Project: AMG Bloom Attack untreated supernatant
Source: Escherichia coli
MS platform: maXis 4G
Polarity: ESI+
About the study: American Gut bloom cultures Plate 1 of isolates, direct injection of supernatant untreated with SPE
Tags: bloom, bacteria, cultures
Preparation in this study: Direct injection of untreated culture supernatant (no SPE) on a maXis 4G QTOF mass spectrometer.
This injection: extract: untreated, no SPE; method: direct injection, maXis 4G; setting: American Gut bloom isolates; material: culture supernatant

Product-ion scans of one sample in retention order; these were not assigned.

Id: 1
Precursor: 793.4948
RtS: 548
moz: [793.4982, 198.9742, 216.9850, 789.5212, 195.0051, 734.4670, 327.2329, 790.5106, 735.4830, 791.4850, 142.9496, 176.9930, 463.2172, 464.2190, 301.2159, 603.5183, 339.2815, 790.2668]
intensity: [100, 69, 12, 8, 8, 8, 8, 6, 6, 6, 5, 5, 5, 4, 4, 4, 4, 4]

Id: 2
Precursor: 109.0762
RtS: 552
moz: [109.0757, 93.0710]
intensity: [100, 5]

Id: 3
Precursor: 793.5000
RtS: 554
moz: [793.4935, 198.9754, 216.9859, 789.5208, 463.2166, 195.0068, 515.2774, 734.4700, 735.4789, 176.9911, 790.5378, 437.2051, 537.2574, 791.4987, 167.9823, 124.9334, 719.4691, 604.5417]
intensity: [100, 82, 15, 14, 9, 9, 8, 7, 7, 6, 6, 6, 6, 6, 5, 4, 4, 4]

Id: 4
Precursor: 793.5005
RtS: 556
moz: [198.9749, 793.4958, 216.9835, 195.0041, 301.2201, 537.2538, 515.2740, 734.4739, 603.5313, 327.2308, 463.2254, 604.5372, 789.5487, 124.9402, 791.4915, 735.4998, 489.2600, 719.4698]
intensity: [100, 83, 28, 12, 10, 8, 8, 7, 7, 6, 6, 6, 5, 5, 5, 5, 5, 4]

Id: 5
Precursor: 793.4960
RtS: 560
moz: [793.4963, 198.9748, 195.0024, 301.2101, 604.5389, 734.4698, 327.2291, 515.2777, 463.2278, 735.4880, 216.9865, 464.2187, 199.9780, 167.9805, 603.5358, 790.5334, 437.2082, 511.2443]
intensity: [100, 97, 34, 13, 12, 12, 12, 11, 11, 9, 8, 8, 8, 7, 7, 7, 6, 6]

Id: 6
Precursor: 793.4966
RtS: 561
moz: [198.9752, 793.4968, 216.9864, 463.2208, 301.2035, 734.4644, 603.5388, 791.4769, 195.0055, 441.2438, 199.9802, 124.9378, 515.2702, 790.5364, 789.5095, 176.9922, 81.0693, 537.2762]
intensity: [100, 85, 19, 12, 11, 11, 11, 11, 10, 7, 7, 6, 6, 5, 5, 5, 5, 5]

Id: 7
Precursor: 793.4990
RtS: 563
moz: [793.4979, 198.9747, 216.9852, 195.0030, 603.5375, 791.4958, 604.5437, 463.2220, 515.2711, 199.9831, 790.5298, 124.9359, 734.4671, 301.2087, 437.2061, 441.2370, 719.4488, 339.2885]
intensity: [100, 51, 11, 10, 8, 8, 7, 6, 5, 5, 5, 4, 4, 4, 3, 3, 3, 3]

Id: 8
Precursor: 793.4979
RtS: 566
moz: [793.4976, 198.9751, 301.2127, 195.0054, 603.5315, 515.2772, 216.9846, 537.2665, 791.4725, 437.2009, 790.5641, 734.4702, 441.2433, 176.9917, 489.2656, 415.2293, 735.4482, 124.1207]
intensity: [100, 64, 11, 11, 9, 8, 7, 7, 6, 5, 5, 4, 4, 4, 3, 3, 3, 3]

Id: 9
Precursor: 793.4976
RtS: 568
moz: [793.4949, 198.9748, 195.0037, 176.9914, 216.9830, 301.2112, 734.4698, 603.5323, 437.2102, 327.2315, 735.4677, 199.9809, 515.2817, 511.2410, 604.5327, 790.5339, 791.5273, 124.9365]
intensity: [100, 96, 18, 13, 11, 11, 10, 9, 9, 8, 7, 7, 6, 6, 6, 5, 5, 5]

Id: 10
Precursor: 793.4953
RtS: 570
moz: [793.4993, 198.9758, 195.0059, 216.9793, 176.9924, 515.2734, 791.4915, 537.2574, 789.5230, 734.4839, 327.2314, 142.9475, 441.2440, 167.9757, 199.9796, 257.0173, 790.5255, 463.2230]
intensity: [100, 95, 18, 13, 11, 11, 10, 8, 7, 6, 6, 6, 5, 5, 5, 5, 5, 4]

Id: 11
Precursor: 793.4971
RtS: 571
moz: [793.4996, 198.9745, 301.2115, 195.0050, 791.4869, 216.9858, 734.4778, 124.9382, 537.2488, 176.9923, 327.2252, 437.2234, 515.2726, 735.4737, 789.5135, 441.2415, 463.2272, 577.5175]
intensity: [100, 61, 16, 15, 11, 10, 10, 7, 7, 7, 7, 7, 7, 6, 6, 6, 5, 5]

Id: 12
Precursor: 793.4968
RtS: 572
moz: [793.4996, 198.9742, 195.0060, 734.4683, 216.9885, 735.4773, 301.2187, 791.4775, 603.5267, 176.9896, 182.9805, 515.2755, 537.2563, 327.2300, 789.5143, 577.5245, 604.5462, 463.2150]
intensity: [100, 63, 17, 16, 12, 10, 7, 7, 6, 5, 4, 4, 4, 4, 4, 4, 4, 3]

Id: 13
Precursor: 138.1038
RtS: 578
moz: [80.9477, 96.0824, 120.0399, 110.0854, 97.0743, 121.0723]
intensity: [100, 96, 96, 71, 64, 57]

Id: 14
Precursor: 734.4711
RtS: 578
moz: [734.4705, 167.9801, 478.2295, 124.9387, 185.9909, 413.1941, 691.4306, 414.2135, 299.1915, 164.0082, 480.2497, 415.2303, 435.1848, 564.5027, 437.1983, 479.2342, 176.9996, 301.2139]
intensity: [100, 25, 12, 11, 8, 7, 6, 6, 5, 5, 5, 5, 4, 4, 4, 4, 3, 3]

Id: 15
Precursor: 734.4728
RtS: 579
moz: [734.4751, 167.9803, 478.2328, 413.2075, 435.1938, 301.2115, 415.2224, 124.9407, 480.2517, 185.9925, 299.1982, 691.4267, 692.4442, 414.2205, 149.1354, 223.9946, 111.1235, 592.5355]
intensity: [100, 13, 12, 11, 10, 8, 7, 7, 5, 5, 5, 4, 4, 4, 3, 3, 3, 3]

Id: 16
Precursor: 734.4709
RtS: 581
moz: [734.4727, 413.2070, 167.9822, 185.9905, 437.2039, 301.2095, 176.9920, 478.2223, 435.1883, 124.9367, 299.2067, 415.2318, 142.9540, 691.4359, 692.4192, 164.0123, 480.2470, 481.2496]
intensity: [100, 22, 16, 12, 11, 9, 8, 7, 7, 6, 6, 6, 5, 5, 5, 4, 4, 4]

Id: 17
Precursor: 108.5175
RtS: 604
moz: [87.0041, 96.0096, 105.0137, 97.0095, 98.0132, 106.0147, 86.0069, 95.0126, 99.9474, 85.0150, 77.9961, 77.8793, 79.0009, 99.0117, 76.9952]
intensity: [100, 69, 12, 11, 10, 8, 8, 7, 4, 4, 3, 3, 3, 3, 2]

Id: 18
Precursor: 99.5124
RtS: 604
moz: [88.0039, 97.0089, 87.0037, 96.0112, 98.0075, 90.9330, 88.9988, 93.0091, 79.9957, 78.0020, 80.9775, 92.9469]
intensity: [100, 94, 70, 60, 13, 13, 10, 10, 10, 9, 6, 5]

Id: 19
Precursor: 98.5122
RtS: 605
moz: [96.0093, 87.0040, 97.0103, 88.0036, 90.9462, 77.9997, 89.0016, 85.0386, 86.0056, 87.0751, 95.0019, 90.0010, 82.9930, 80.9737, 89.9598]
intensity: [100, 87, 54, 15, 10, 9, 6, 4, 3, 3, 3, 3, 2, 2, 2]

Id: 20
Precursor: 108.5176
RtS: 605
moz: [87.0040, 96.0094, 105.0121, 95.0108, 106.0151, 77.9980, 86.0058, 98.0152, 99.9495, 97.0091, 99.0129]
intensity: [100, 76, 12, 10, 8, 7, 5, 5, 4, 3, 2]

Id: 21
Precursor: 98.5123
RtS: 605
moz: [96.0097, 87.0037, 97.0096, 88.0050, 77.9991, 86.0082, 90.9484, 95.0122]
intensity: [100, 93, 31, 8, 8, 7, 4, 3]

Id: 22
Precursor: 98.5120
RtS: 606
moz: [87.0042, 96.0096, 97.0087, 77.9987, 88.0057, 86.0072, 95.0119, 90.9486]
intensity: [100, 93, 37, 9, 7, 6, 5, 3]

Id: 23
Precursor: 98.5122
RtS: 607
moz: [87.0045, 96.0093, 97.0099, 88.0037, 95.0108, 77.9981, 90.9462, 86.0061]
intensity: [100, 83, 26, 7, 6, 5, 4, 2]

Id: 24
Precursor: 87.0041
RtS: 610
moz: [87.0048, 81.9383]
intensity: [100, 10]

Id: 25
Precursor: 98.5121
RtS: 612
moz: [87.0041, 96.0092, 97.0084, 77.9984, 90.9470, 95.0119, 86.0069, 88.0048]
intensity: [100, 82, 7, 7, 4, 4, 3, 3]

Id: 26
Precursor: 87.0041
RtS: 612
moz: [87.0059, 83.5049]
intensity: [100, 22]

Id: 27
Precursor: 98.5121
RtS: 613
moz: [87.0040, 96.0090, 77.9996, 97.0092, 90.9479, 86.0071, 95.0104, 88.0036]
intensity: [100, 87, 8, 8, 6, 4, 4, 2]

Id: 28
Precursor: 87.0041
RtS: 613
moz: [87.0049, 84.0036]
intensity: [100, 14]

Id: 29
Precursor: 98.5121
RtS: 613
moz: [87.0043, 96.0096, 97.0104, 77.9983, 90.9493, 88.0050, 95.0112, 86.0070]
intensity: [100, 76, 9, 9, 5, 4, 3, 2]

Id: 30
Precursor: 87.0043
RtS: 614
moz: [87.0037, 85.0091, 77.0031]
intensity: [100, 47, 27]
